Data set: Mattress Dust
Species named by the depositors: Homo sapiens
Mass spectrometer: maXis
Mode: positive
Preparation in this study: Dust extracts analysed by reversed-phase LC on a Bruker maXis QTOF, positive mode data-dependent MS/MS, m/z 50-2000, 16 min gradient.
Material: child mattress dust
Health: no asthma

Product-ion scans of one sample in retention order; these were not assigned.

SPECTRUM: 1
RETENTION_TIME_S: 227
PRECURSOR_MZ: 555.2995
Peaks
555.299 <100>

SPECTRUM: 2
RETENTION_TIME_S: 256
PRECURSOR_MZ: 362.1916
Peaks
227.063 <100>
245.071 <89>
360.184 <67>
201.009 <55>

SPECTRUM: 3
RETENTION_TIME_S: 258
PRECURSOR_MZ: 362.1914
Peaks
360.193 <100>
188.917 <91>

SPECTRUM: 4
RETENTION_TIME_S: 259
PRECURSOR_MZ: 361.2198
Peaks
361.222 <100>
133.086 <6>
359.194 <5>
337.168 <5>

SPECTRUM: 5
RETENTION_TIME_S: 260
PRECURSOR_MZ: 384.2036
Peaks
384.204 <100>
133.084 <12>
381.694 <10>

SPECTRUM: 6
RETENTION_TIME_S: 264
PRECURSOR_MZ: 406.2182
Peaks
406.218 <100>
177.110 <8>

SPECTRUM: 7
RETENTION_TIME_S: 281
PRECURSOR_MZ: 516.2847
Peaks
516.283 <100>
513.782 <8>
177.112 <6>

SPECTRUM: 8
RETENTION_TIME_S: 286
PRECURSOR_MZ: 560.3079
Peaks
560.309 <100>
166.092 <9>
133.087 <8>
557.794 <6>
144.074 <6>
177.113 <5>

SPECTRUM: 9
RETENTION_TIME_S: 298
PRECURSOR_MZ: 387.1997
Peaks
387.199 <100>
149.023 <7>

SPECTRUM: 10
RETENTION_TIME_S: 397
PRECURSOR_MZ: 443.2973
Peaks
443.297 <100>
320.295 <23>
145.101 <6>

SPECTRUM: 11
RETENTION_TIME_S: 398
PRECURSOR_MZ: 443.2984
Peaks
443.298 <100>
320.296 <13>
321.304 <5>

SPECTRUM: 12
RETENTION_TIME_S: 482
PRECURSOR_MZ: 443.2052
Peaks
443.205 <100>
142.937 <19>
364.246 <5>

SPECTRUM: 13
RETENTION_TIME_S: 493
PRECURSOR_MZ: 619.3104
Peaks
619.310 <100>
499.360 <8>
617.367 <6>

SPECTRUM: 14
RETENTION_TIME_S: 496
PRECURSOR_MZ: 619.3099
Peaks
619.309 <100>
499.357 <7>
500.365 <4>
617.381 <3>
239.085 <2>

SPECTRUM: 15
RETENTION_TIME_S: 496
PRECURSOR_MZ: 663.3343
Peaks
663.335 <100>
543.391 <3>
562.401 <2>
661.394 <2>

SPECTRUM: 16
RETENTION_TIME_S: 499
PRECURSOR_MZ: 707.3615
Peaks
707.360 <100>
606.429 <6>
607.425 <4>
587.406 <3>

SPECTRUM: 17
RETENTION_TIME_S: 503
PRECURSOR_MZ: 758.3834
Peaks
758.384 <100>
280.147 <7>
281.142 <7>

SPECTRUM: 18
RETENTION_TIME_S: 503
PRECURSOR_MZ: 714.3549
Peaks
714.356 <100>
714.444 <4>

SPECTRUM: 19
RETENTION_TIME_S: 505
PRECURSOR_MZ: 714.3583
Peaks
714.356 <100>
280.144 <4>
281.148 <3>

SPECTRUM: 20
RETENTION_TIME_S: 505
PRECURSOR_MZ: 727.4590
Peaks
727.459 <100>
724.476 <5>

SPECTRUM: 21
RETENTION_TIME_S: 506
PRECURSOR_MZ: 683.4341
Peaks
683.433 <100>

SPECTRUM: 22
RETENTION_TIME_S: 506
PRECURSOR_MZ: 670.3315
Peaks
670.333 <100>
280.153 <2>
281.146 <1>

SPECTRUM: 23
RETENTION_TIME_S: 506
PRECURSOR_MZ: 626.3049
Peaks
626.305 <100>
280.142 <1>

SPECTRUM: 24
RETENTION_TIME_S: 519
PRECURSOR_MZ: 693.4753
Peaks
693.475 <100>
283.268 <1>

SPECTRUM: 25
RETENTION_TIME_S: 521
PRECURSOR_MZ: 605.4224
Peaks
605.424 <100>

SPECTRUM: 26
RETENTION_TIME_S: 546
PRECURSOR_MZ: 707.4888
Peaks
707.489 <100>
133.087 <4>

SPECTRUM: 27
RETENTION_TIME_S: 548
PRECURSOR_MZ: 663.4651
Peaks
663.465 <100>
661.417 <3>

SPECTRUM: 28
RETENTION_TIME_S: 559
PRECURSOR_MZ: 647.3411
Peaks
647.340 <100>
527.397 <3>
133.086 <2>

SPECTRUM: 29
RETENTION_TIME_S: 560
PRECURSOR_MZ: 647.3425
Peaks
647.341 <100>
527.396 <5>
528.391 <4>

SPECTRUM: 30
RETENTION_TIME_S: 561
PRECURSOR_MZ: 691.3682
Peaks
691.366 <100>
571.415 <4>

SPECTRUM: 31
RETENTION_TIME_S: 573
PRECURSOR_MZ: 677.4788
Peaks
677.483 <100>

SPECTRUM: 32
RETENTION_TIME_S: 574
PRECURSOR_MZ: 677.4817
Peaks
677.482 <100>
133.088 <2>

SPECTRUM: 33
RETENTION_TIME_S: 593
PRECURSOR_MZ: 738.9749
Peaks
738.975 <100>
166.091 <16>
177.112 <14>
133.087 <10>
232.127 <9>
144.074 <8>
333.190 <8>
188.102 <8>
377.210 <7>

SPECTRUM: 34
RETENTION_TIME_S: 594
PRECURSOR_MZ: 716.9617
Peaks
716.961 <100>
166.091 <7>
133.086 <6>
177.111 <6>
421.233 <6>
333.184 <5>
134.086 <4>
377.216 <4>
188.100 <4>

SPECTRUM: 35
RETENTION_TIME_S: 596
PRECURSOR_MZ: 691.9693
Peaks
133.086 <100>
166.088 <89>
144.074 <77>
117.093 <69>
377.216 <65>
188.101 <64>
177.112 <55>
333.189 <52>
221.141 <36>
134.089 <32>
421.242 <30>
232.131 <29>
611.333 <25>

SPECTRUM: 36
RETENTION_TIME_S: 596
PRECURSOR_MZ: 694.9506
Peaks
694.948 <100>
177.110 <15>
692.496 <8>
166.090 <6>
691.501 <6>
144.077 <6>
693.379 <5>
289.161 <5>
133.086 <5>
377.212 <5>
188.100 <4>

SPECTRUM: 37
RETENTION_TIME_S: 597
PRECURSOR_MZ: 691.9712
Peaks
133.086 <100>
144.076 <72>
177.114 <48>
166.089 <47>
188.101 <42>
221.135 <41>
377.219 <34>
421.245 <24>
334.196 <22>
232.127 <20>

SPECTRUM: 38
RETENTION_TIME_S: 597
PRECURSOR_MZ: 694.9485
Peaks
694.952 <100>
691.498 <25>
177.110 <19>
144.076 <17>
692.496 <16>
691.952 <15>
133.088 <12>
322.241 <11>

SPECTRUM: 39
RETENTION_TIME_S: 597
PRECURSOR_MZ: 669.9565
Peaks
177.112 <100>
144.076 <66>
377.216 <62>
188.102 <58>
133.086 <53>
166.089 <47>
265.165 <34>
221.138 <27>
657.366 <26>
333.190 <25>
313.307 <22>
232.127 <19>
261.130 <19>
210.116 <18>
613.346 <18>
178.121 <17>
421.235 <16>
455.335 <16>

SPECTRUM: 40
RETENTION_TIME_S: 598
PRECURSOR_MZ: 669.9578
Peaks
133.086 <100>
144.076 <82>
177.112 <64>
289.168 <45>
333.190 <42>
377.214 <41>
166.089 <40>
188.101 <34>
210.115 <32>
657.369 <30>
311.290 <28>
421.248 <26>
168.107 <22>
499.365 <21>
463.256 <21>
117.094 <19>
265.169 <17>

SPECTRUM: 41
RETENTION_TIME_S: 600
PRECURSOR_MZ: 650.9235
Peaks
650.923 <100>
647.466 <10>
144.075 <9>
133.085 <7>
648.470 <6>
177.111 <4>
377.220 <4>
166.089 <3>
210.120 <3>
333.188 <3>
378.214 <3>
567.284 <3>
529.403 <2>
486.352 <2>
421.242 <2>
613.332 <2>
188.101 <2>
221.136 <2>

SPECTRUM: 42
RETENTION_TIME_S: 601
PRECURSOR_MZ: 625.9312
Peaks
133.085 <100>
144.075 <91>
177.111 <87>
166.091 <85>
188.102 <51>
377.218 <36>
333.188 <32>
134.089 <28>
221.139 <27>
232.127 <23>
421.235 <22>
178.115 <20>
463.261 <20>
313.311 <18>
311.293 <18>
378.219 <17>
442.323 <17>
124.082 <17>
443.295 <16>
331.167 <16>
287.145 <16>
117.092 <15>
155.098 <15>
385.269 <15>

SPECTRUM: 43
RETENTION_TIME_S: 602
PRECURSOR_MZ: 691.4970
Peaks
691.497 <100>
133.084 <4>

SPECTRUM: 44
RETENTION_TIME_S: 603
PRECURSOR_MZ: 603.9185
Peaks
133.086 <100>
144.076 <71>
177.112 <66>
188.103 <50>
377.217 <44>
333.188 <44>
102.067 <34>
221.136 <30>
499.361 <24>
601.394 <24>
131.067 <21>
419.223 <21>
399.268 <20>
421.240 <19>
290.169 <18>
485.342 <18>
155.098 <17>
375.205 <16>
289.160 <16>
166.090 <16>
529.368 <15>
161.115 <15>
225.256 <14>

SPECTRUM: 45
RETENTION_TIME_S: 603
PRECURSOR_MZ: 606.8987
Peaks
606.898 <100>
604.452 <22>
603.444 <12>
133.088 <8>
283.264 <8>
144.075 <7>
377.219 <5>
166.088 <5>
177.112 <4>
232.123 <3>
471.329 <3>
421.242 <3>
289.161 <3>
419.226 <3>

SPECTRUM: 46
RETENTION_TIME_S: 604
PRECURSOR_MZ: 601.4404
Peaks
133.086 <100>
177.113 <70>
166.088 <42>
144.075 <38>
221.139 <24>
188.103 <21>
377.218 <15>
289.164 <14>
333.187 <13>
371.227 <13>
419.226 <12>
210.118 <12>
421.246 <12>
413.288 <12>
595.334 <12>
131.069 <11>
102.065 <11>
199.127 <11>
211.238 <10>
124.079 <10>
551.297 <10>

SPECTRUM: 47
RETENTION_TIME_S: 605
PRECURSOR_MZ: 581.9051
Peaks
283.264 <100>
133.087 <88>
144.075 <79>
177.113 <78>
333.190 <46>
166.090 <37>
377.217 <36>
188.101 <35>
284.266 <33>
265.168 <26>
569.304 <25>
134.088 <25>
232.130 <23>
221.141 <19>
334.187 <18>
515.361 <17>
210.117 <17>
145.077 <17>
420.232 <16>
570.317 <15>
161.118 <14>
421.240 <14>
131.069 <14>

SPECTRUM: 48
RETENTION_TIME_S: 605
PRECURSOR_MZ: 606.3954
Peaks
603.446 <100>
604.449 <83>
606.396 <36>

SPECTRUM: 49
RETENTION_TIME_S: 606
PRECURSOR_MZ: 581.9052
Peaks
177.112 <100>
283.264 <83>
133.085 <72>
166.090 <65>
377.214 <44>
144.075 <41>
333.185 <27>
569.313 <26>
421.241 <25>
422.249 <22>
334.191 <21>
284.267 <19>
419.224 <19>
443.302 <19>
375.193 <18>
265.162 <17>
221.139 <17>
289.163 <16>
413.294 <16>
463.256 <16>
376.201 <15>
146.088 <14>
501.334 <14>
442.318 <14>
134.089 <14>
102.064 <13>

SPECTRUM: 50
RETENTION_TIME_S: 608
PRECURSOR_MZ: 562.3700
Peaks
559.419 <100>
562.368 <91>
560.423 <78>
177.113 <8>
377.214 <7>
133.085 <5>
166.091 <5>

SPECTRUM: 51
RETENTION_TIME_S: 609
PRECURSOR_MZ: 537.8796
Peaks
133.086 <100>
377.217 <95>
166.090 <84>
177.113 <81>
144.077 <68>
221.138 <53>
333.189 <45>
525.286 <43>
419.223 <35>
283.262 <32>
421.237 <28>
441.321 <27>
463.235 <26>
188.102 <25>
413.295 <24>
378.212 <24>
102.065 <23>
399.274 <22>
375.207 <21>
175.099 <21>
535.310 <21>
427.299 <21>
499.364 <20>
222.145 <20>
